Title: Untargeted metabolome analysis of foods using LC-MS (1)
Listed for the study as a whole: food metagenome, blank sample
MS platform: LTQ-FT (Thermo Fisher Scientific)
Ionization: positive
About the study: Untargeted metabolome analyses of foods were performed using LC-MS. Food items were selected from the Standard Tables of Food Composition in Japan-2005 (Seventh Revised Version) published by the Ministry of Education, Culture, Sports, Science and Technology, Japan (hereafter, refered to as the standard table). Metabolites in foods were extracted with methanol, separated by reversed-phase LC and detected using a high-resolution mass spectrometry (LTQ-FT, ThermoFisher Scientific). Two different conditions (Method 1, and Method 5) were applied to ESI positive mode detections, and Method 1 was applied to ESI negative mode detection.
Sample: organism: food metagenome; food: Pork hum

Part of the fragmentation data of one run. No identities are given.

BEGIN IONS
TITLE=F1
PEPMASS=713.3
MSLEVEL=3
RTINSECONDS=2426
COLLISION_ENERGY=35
254.2 8
382.2 10
443.3 11
446.0 15
448.3 8
493.1 11
494.2 14
518.4 11
589.0 7
626.5 27
642.4 16
650.0 26
669.5 12
674.1 20
675.3 100
677.6 20
685.4 11
688.2 12
696.3 27
700.4 18
702.2 16
704.3 8
END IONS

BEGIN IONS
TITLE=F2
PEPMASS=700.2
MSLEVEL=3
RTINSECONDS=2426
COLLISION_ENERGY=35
261.0 10
389.2 7
401.1 3
407.1 3
457.4 3
460.2 14
486.4 3
556.0 12
590.5 9
591.5 13
607.1 5
626.3 6
627.4 6
637.4 4
645.4 100
649.7 33
662.3 3
675.2 25
678.5 6
681.3 10
END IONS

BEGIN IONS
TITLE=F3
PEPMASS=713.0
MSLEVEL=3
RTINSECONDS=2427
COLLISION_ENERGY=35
233.3 6
255.0 7
258.3 6
261.1 9
334.4 8
336.2 7
405.5 5
476.5 5
493.4 8
508.4 7
516.7 18
529.0 8
546.3 12
587.9 4
601.3 24
626.1 100
642.3 6
645.2 27
649.8 14
675.1 53
695.9 16
701.4 10
END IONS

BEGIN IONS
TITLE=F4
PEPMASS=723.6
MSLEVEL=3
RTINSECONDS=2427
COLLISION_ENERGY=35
296.2 2
407.3 3
424.4 5
517.0 30
535.3 3
554.2 4
619.6 3
626.1 11
637.1 10
650.0 3
651.1 2
671.5 2
674.7 6
675.3 10
684.3 5
692.0 4
702.7 8
704.3 11
708.7 46
709.6 14
713.1 100
718.7 2
END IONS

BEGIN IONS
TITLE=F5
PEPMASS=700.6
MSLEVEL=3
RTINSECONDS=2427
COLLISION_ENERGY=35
241.0 6
390.4 6
397.2 10
425.5 8
442.0 6
516.8 11
518.1 5
556.0 10
564.2 10
591.3 7
626.9 20
629.2 7
641.0 8
645.6 100
646.5 16
649.8 47
650.6 46
668.6 18
675.5 46
676.4 14
681.2 5
688.0 10
END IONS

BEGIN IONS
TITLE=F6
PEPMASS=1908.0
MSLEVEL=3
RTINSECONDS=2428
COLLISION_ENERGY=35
1771.4 23
1786.3 13
1804.8 17
1806.0 23
1835.8 11
1837.6 11
1843.6 12
1857.6 33
1863.6 46
1864.9 30
1870.3 14
1872.1 37
1876.5 46
1880.6 11
1881.4 12
1884.9 15
1887.9 39
1890.5 70
1892.9 64
1893.9 100
1894.8 75
1904.6 26
END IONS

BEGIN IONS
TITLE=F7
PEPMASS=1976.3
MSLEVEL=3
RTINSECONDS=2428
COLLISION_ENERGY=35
1695.9 100
1768.3 12
1847.7 11
1870.5 9
1881.5 45
1889.8 20
1903.9 40
1912.3 13
1924.5 18
1934.2 41
1936.9 16
1937.6 36
1940.0 33
1941.5 13
1947.1 24
1959.1 46
1960.3 10
1963.5 12
1965.1 91
1966.3 40
1971.8 10
1972.9 15
END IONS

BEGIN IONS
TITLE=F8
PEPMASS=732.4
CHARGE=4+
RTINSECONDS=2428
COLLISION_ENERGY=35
675.3 5
700.4 44
708.7 14
713.1 31
719.3 44
723.6 20
780.4 19
823.4 37
860.4 5
866.0 19
904.4 9
933.3 6
1012.3 5
1938.2 5
1943.8 100
1944.8 7
1949.7 13
1952.4 8
1953.9 18
1962.6 8
1983.9 9
1995.4 6
END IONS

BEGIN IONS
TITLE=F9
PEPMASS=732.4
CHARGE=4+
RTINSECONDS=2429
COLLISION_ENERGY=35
675.4 10
696.1 15
700.4 100
708.7 16
713.3 60
719.3 75
723.7 58
780.6 39
823.6 68
866.2 44
904.4 17
933.7 13
1963.6 12
1970.2 54
1975.1 16
1978.6 13
1979.9 10
1981.8 28
1983.2 15
1989.8 10
1992.1 13
1994.6 13
END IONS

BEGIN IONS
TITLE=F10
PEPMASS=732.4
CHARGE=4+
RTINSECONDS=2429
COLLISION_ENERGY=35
695.9 18
700.2 91
708.7 25
713.2 100
719.2 74
723.5 26
780.3 64
823.4 62
866.0 65
904.5 33
933.3 17
1896.4 30
1950.3 18
1955.0 18
1969.3 79
1981.5 21
1987.8 24
1988.8 35
1992.0 21
1995.6 60
1996.3 24
1997.6 20
END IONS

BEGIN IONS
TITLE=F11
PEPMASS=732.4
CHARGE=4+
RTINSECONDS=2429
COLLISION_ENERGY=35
650.0 10
675.4 9
696.2 14
700.5 100
708.8 16
713.3 70
719.4 87
723.7 97
780.6 45
823.4 47
824.3 15
866.2 41
904.6 19
933.5 9
1923.5 12
1956.5 15
1976.4 16
1984.4 9
1991.3 28
1995.2 11
1996.7 10
1998.9 36
END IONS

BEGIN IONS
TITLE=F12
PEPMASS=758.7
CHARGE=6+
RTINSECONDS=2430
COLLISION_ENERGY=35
729.3 48
734.3 38
736.9 80
737.5 79
742.6 37
745.6 100
792.4 71
818.3 49
843.8 39
865.2 33
874.7 89
884.5 67
911.5 48
1816.7 51
1864.1 29
1923.9 89
1965.5 38
1968.2 31
1977.8 62
1978.6 50
1983.4 92
1993.1 70
END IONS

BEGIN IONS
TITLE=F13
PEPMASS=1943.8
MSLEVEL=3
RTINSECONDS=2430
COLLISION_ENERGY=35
1800.5 17
1816.1 14
1829.2 11
1834.5 15
1859.8 20
1864.4 52
1871.8 13
1892.8 10
1897.9 12
1903.4 100
1904.1 19
1910.1 14
1911.1 40
1913.5 20
1920.2 6
1921.5 9
1923.2 11
1924.5 7
1926.3 12
1932.1 30
1937.1 55
1939.9 7
END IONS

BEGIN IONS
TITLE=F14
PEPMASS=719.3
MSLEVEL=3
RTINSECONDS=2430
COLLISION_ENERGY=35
254.1 3
334.2 2
413.1 2
443.3 3
447.0 3
460.3 3
476.1 5
499.5 3
535.5 3
626.5 6
633.8 3
642.7 3
656.0 18
669.7 3
675.3 41
676.1 3
704.3 68
705.0 3
705.7 7
707.3 4
708.8 100
710.0 11
END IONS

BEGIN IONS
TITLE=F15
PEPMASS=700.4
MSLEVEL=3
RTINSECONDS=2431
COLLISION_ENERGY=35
296.1 15
372.4 5
416.1 5
460.2 7
508.2 5
543.8 18
556.3 12
626.2 26
644.3 11
645.5 100
647.0 8
648.2 8
649.9 74
662.1 6
674.8 55
675.4 66
676.5 5
680.7 12
684.7 6
687.3 15
688.4 18
691.1 25
END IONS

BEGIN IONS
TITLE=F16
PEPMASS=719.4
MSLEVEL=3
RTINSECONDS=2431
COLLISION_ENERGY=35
407.1 6
425.7 7
490.0 4
517.3 6
535.2 8
561.2 5
571.2 4
601.6 7
607.3 5
608.4 4
626.3 19
628.7 4
636.7 9
674.2 6
675.4 11
699.7 10
704.4 42
705.4 4
707.4 9
708.8 100
709.5 26
710.8 5
END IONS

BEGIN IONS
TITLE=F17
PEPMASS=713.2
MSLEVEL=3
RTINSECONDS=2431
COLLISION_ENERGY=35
257.9 15
449.1 11
466.8 12
494.3 21
538.1 9
548.9 8
564.1 12
574.2 8
607.1 8
616.5 13
626.4 40
642.3 13
643.3 9
650.1 33
658.5 14
669.0 11
675.0 100
675.7 15
676.7 11
685.3 7
700.0 8
702.1 16
END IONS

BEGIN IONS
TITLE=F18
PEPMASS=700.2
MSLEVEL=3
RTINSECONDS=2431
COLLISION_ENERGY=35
442.4 14
446.5 12
460.6 12
463.3 14
486.9 16
517.0 8
518.5 8
538.3 18
556.1 10
599.2 8
607.2 61
626.4 38
645.1 13
646.7 28
647.9 10
649.5 100
654.5 31
662.2 30
675.2 89
678.5 9
681.0 71
687.0 25
END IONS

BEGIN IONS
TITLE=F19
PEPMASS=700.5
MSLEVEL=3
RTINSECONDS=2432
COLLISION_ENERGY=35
258.2 5
327.6 9
443.2 7
446.1 6
460.3 10
461.5 5
517.1 6
540.7 6
564.1 8
588.1 7
590.9 6
644.2 4
645.4 75
646.0 34
646.9 11
650.1 100
663.3 6
675.2 31
676.0 41
681.2 12
688.6 6
692.5 6
END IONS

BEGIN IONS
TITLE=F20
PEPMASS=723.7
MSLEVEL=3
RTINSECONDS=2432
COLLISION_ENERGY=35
371.0 5
493.3 12
508.4 7
516.8 4
549.1 4
564.4 4
601.3 6
626.8 8
628.0 4
675.1 12
676.3 17
683.1 5
684.2 6
695.6 10
696.9 15
702.8 5
704.2 11
705.8 6
708.8 60
713.0 100
714.0 9
715.2 14
END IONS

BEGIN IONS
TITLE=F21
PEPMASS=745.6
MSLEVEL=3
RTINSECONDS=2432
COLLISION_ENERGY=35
218.8 6
371.4 10
638.6 21
665.5 33
678.0 25
713.6 8
714.6 18
729.4 100
731.0 5
734.9 12
END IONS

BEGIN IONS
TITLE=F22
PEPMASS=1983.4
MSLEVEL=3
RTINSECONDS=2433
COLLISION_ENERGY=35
1819.9 13
1884.4 8
1894.7 6
1902.3 9
1928.0 12
1935.9 15
1937.4 23
1944.1 22
1948.6 11
1951.9 19
1954.7 5
1955.7 100
1957.8 9
1959.2 20
1961.4 5
1964.1 45
1967.9 5
1968.6 18
1969.3 22
1974.1 18
1975.0 6
1977.8 26
END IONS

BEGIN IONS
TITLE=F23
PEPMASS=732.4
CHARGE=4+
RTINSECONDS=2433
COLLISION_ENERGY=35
696.1 23
700.4 99
708.7 28
713.2 85
719.2 100
723.6 34
780.4 47
823.5 62
866.1 62
933.5 26
1818.6 25
1860.7 38
1897.1 57
1923.8 29
1939.4 26
1940.7 37
1963.3 45
1969.1 34
1974.7 75
1975.7 92
1987.2 38
1992.9 22
END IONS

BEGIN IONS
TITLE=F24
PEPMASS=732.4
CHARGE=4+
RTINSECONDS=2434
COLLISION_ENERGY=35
675.0 10
696.2 19
700.5 100
708.7 18
713.3 65
719.4 77
723.6 80
780.5 52
823.6 68
866.4 39
904.4 18
933.9 14
1938.1 22
1938.8 23
1970.5 12
1974.9 17
1976.9 28
1984.6 10
1987.6 13
1988.4 29
1990.8 29
1993.8 14
END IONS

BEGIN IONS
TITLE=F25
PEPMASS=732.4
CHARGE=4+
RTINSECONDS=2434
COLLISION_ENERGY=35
675.3 14
700.3 100
708.6 36
713.1 90
719.2 91
723.5 35
780.2 47
823.3 54
860.6 12
866.1 54
904.3 32
1925.9 25
1931.7 21
1940.1 15
1950.3 19
1952.5 21
1954.8 16
1969.8 17
1973.3 41
1986.2 19
1996.9 26
1998.5 27
END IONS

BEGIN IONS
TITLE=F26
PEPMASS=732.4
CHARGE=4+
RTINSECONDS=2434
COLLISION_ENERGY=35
700.5 83
708.9 17
713.2 63
713.9 13
719.2 31
719.8 19
723.8 100
780.4 26
781.3 15
823.5 61
824.2 19
866.4 34
1892.5 13
1916.3 20
1918.1 13
1929.2 14
1941.4 13
1969.9 31
1971.9 19
1979.5 34
1984.0 64
1998.2 26
END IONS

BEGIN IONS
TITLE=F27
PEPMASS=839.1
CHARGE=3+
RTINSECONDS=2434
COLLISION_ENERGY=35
787.1 100
800.9 14
943.4 36
1191.9 18
1200.7 80
1913.2 15
1918.2 13
1922.3 12
1933.2 17
1946.7 16
1961.6 32
1970.1 21
1971.2 19
1977.1 15
1979.1 41
1984.4 20
1985.6 43
1989.0 14
1990.4 37
1993.2 33
1995.8 18
1998.6 20
END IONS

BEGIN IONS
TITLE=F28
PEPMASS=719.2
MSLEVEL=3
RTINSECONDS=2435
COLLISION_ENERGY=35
330.3 6
336.7 12
406.4 7
443.3 15
475.3 7
476.2 6
517.2 13
535.0 4
618.9 6
660.4 17
665.7 23
666.4 7
667.2 6
675.3 7
687.7 36
699.7 10
704.2 90
705.0 18
706.1 9
708.5 100
709.1 82
710.7 6
END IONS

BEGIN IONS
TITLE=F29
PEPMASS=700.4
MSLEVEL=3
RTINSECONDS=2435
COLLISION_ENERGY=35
379.2 14
384.1 9
400.7 12
425.3 12
442.1 14
473.1 4
540.9 13
556.2 6
562.4 9
626.2 44
627.0 4
644.3 6
645.3 100
646.5 18
649.7 92
650.4 23
662.4 8
674.2 20
675.2 36
678.8 30
681.1 23
682.3 8
END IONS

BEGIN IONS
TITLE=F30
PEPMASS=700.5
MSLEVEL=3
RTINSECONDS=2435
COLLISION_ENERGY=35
202.9 9
331.1 7
415.2 8
425.0 9
460.3 6
501.9 10
556.3 8
590.5 8
607.6 29
626.6 30
627.4 8
633.8 17
641.1 8
644.3 24
645.2 11
646.2 9
650.0 47
651.7 11
663.0 6
675.2 100
675.8 12
688.6 6
END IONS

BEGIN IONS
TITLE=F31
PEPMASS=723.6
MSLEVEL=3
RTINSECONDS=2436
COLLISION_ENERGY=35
267.9 7
268.8 8
296.1 11
313.2 9
364.4 7
424.3 35
540.5 35
553.3 8
564.1 49
573.4 18
602.5 13
626.5 27
637.0 12
658.6 9
669.8 5
675.3 100
696.1 9
709.0 86
713.0 62
714.2 11
714.9 21
END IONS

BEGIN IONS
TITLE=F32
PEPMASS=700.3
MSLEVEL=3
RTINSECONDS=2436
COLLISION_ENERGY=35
203.1 5
235.2 41
241.2 12
276.0 14
279.1 5
314.2 12
407.2 9
445.9 16
460.2 17
508.5 5
556.4 5
573.3 7
585.5 53
591.1 15
609.4 17
626.2 100
645.4 40
649.7 25
653.9 6
675.1 35
678.6 23
687.1 42
END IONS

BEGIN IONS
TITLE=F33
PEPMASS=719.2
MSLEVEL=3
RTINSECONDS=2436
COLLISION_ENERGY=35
294.8 2
448.1 4
517.2 4
518.7 6
626.5 8
645.5 26
675.3 23
704.2 42
705.4 4
708.6 100
END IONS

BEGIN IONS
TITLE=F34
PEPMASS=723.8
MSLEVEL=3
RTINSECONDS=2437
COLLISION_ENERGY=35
237.0 4
269.1 3
313.1 3
350.5 4
367.1 3
406.3 7
434.6 3
492.9 3
496.2 3
553.4 4
626.2 10
645.1 14
675.2 5
678.0 3
684.3 11
696.1 14
698.3 6
704.5 20
708.7 48
710.0 13
713.0 100
714.2 6
END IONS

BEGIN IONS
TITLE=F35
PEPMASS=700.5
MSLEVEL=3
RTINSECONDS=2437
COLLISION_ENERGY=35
296.3 12
331.6 16
426.3 18
460.4 32
517.2 25
558.2 23
564.2 23
573.2 20
587.5 11
591.3 26
593.6 13
626.6 37
644.9 71
645.7 92
646.5 16
650.0 64
650.9 12
654.9 10
655.6 13
675.3 100
681.8 18
692.1 28
END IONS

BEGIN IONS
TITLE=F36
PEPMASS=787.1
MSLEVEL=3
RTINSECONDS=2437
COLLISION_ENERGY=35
328.5 16
437.1 12
531.3 14
557.4 12
634.7 32
658.8 28
661.5 23
679.2 14
685.1 52
714.0 19
723.9 17
728.7 14
736.5 65
737.5 44
763.8 26
764.4 22
765.3 42
766.4 17
769.6 100
773.3 47
777.9 13
778.6 20
END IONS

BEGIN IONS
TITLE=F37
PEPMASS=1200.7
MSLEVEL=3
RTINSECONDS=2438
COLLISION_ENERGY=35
578.4 35
591.6 32
705.6 15
750.4 80
831.7 29
922.6 13
999.7 24
1050.3 21
1061.8 42
1088.0 33
1139.9 41
1146.2 66
1174.6 82
1182.7 100
1183.5 22
END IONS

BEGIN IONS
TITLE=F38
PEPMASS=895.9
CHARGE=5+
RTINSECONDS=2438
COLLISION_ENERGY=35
774.6 16
775.3 30
856.9 80
870.0 58
876.8 22
922.0 50
939.8 68
972.5 100
973.6 18
1004.7 79
1005.5 17
1032.7 31
1036.6 47
1965.3 16
1968.8 44
1970.5 16
1971.8 50
1985.0 23
1989.5 46
1992.7 34
1994.3 19
1999.5 27
END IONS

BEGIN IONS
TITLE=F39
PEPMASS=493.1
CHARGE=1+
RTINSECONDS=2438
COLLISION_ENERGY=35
373.1 100
397.2 33
409.1 2
421.1 5
427.1 26
439.1 21
457.2 10
475.2 15
END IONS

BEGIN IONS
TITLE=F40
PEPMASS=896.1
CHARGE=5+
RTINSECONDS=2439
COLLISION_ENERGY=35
589.3 15
775.1 24
792.3 17
816.6 20
857.0 68
870.2 73
873.5 16
876.8 25
921.9 44
922.6 18
939.7 50
972.8 80
1004.9 100
1032.8 20
1036.9 45
1065.6 15
1919.7 21
1951.0 28
1968.7 19
1980.2 22
1995.3 31
1999.3 15
END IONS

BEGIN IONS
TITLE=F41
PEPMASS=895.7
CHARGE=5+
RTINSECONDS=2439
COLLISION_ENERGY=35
774.7 28
816.6 16
826.1 17
856.9 66
864.7 14
866.6 26
870.0 90
876.8 21
885.1 24
921.6 19
922.3 38
939.7 88
972.4 98
1004.8 100
1032.3 16
1036.8 48
1087.3 20
1926.3 15
1948.6 15
1984.0 68
1990.6 41
1992.3 47
END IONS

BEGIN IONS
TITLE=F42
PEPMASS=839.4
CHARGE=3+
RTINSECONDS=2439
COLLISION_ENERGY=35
787.1 67
800.9 16
821.6 11
943.4 40
944.4 13
1191.8 19
1200.9 100
1928.3 13
1943.7 36
1946.1 19
1947.2 22
1959.4 30
1966.3 15
1968.9 17
1970.6 11
1976.8 23
1980.5 29
1981.7 16
1984.9 35
1992.9 23
1994.0 17
1998.8 35
END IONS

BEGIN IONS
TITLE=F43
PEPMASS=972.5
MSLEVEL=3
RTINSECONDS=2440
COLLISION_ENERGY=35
418.4 10
492.5 4
563.3 14
644.5 4
694.4 2
765.3 16
781.6 7
783.7 12
813.7 6
816.4 3
832.6 6
840.6 5
860.6 7
880.3 13
901.8 10
921.8 100
922.4 8
923.9 5
936.3 19
939.5 5
952.7 12
961.2 16
END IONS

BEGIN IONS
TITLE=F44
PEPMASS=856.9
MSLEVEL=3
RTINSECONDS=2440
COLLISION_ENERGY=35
265.3 5
304.9 6
360.4 4
563.7 4
652.0 20
705.6 16
761.6 25
763.3 46
765.5 14
767.5 40
786.8 18
791.0 18
810.2 100
814.1 10
816.3 59
820.6 28
827.2 36
843.8 6
END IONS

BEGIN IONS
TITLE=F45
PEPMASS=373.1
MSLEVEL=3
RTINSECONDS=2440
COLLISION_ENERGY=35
355.1 100
END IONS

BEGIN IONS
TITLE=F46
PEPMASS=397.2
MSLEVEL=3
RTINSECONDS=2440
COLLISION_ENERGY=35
379.2 100
END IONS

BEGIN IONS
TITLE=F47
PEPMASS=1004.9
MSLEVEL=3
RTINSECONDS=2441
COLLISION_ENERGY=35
422.0 19
504.6 9
544.1 23
547.3 17
648.6 14
720.5 6
744.3 13
765.7 12
811.4 21
833.6 10
843.3 12
916.0 16
930.2 100
931.8 7
938.8 73
939.6 39
958.9 30
964.7 76
965.4 20
967.5 12
969.3 49
983.7 11
END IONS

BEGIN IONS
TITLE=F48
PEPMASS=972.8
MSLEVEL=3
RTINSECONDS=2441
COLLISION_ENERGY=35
405.2 23
449.0 42
521.4 16
589.2 20
604.2 38
630.6 11
741.6 35
743.2 12
791.2 29
921.2 29
922.3 17
923.9 8
935.9 100
943.1 32
944.2 42
945.9 50
END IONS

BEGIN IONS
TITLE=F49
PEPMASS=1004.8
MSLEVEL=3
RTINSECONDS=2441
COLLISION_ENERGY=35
417.4 17
422.4 12
428.5 11
501.1 35
739.6 51
762.8 20
765.6 44
807.6 10
814.9 7
860.7 6
893.4 27
921.6 19
939.9 40
958.8 100
964.3 17
965.0 30
966.2 42
967.0 23
972.3 41
973.0 21
981.3 7
994.6 20
END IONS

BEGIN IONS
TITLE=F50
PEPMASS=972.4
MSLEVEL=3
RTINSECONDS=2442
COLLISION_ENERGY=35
321.0 7
621.4 24
695.7 10
736.8 43
765.5 26
766.6 19
840.7 20
842.2 19
853.9 16
864.3 92
865.7 79
880.7 38
897.6 15
915.7 53
917.6 8
921.2 37
921.9 100
929.7 49
947.2 94
END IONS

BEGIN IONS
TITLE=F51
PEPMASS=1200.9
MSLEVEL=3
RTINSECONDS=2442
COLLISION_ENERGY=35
329.3 18
884.4 29
913.6 19
993.8 18
999.5 25
1107.6 46
1129.7 22
1137.0 53
1182.7 100
1183.4 52
END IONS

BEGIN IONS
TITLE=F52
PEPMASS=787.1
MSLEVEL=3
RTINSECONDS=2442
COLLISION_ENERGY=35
205.2 9
590.9 27
632.4 7
652.0 16
760.9 27
778.6 100
END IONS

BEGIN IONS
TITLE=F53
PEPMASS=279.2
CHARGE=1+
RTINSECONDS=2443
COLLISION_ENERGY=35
119.9 100
132.0 4
233.2 36
261.1 16
262.1 2
END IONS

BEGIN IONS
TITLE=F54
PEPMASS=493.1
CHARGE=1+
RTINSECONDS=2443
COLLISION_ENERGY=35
355.1 3
373.1 100
397.2 29
421.1 5
427.1 27
439.1 19
447.4 4
457.1 13
475.2 17
END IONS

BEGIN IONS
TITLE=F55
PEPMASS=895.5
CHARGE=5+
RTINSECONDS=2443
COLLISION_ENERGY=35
775.3 23
816.4 25
825.8 28
842.7 33
856.8 75
870.2 40
922.0 65
939.6 76
972.5 48
1004.9 100
1032.7 28
1036.8 51
1926.8 35
1936.0 35
1949.9 68
1960.1 33
1963.1 34
1969.1 38
1988.5 100
1989.5 56
1993.7 38
1999.7 24
END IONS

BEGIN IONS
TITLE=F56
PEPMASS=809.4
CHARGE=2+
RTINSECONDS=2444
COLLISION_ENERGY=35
378.2 35
623.4 9
640.0 9
680.4 27
705.0 11
710.2 29
719.0 24
738.4 23
753.0 14
778.1 10
781.6 18
791.4 13
880.6 60
881.9 17
905.2 10
995.6 37
996.5 10
1153.7 30
1222.8 16
1240.7 100
1241.7 24
1294.7 11
END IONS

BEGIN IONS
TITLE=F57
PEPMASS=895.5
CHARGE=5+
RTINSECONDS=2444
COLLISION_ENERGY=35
842.7 17
849.2 18
852.5 20
856.9 60
870.2 38
877.9 17
922.0 26
939.8 33
972.7 94
1004.8 36
1036.8 46
1950.0 28
1953.3 27
1958.6 25
1961.7 100
1964.1 29
1965.4 20
1968.9 20
1987.5 17
1988.7 33
1991.4 29
1995.5 18
END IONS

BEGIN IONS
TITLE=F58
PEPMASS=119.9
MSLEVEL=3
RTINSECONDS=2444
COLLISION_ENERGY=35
93.0 100
103.0 20
END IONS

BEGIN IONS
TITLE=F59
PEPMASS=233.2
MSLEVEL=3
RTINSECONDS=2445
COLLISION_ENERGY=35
86.0 12
119.9 100
142.3 2
188.2 10
END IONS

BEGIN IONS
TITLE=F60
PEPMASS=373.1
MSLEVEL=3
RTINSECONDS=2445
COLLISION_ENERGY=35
355.1 100
END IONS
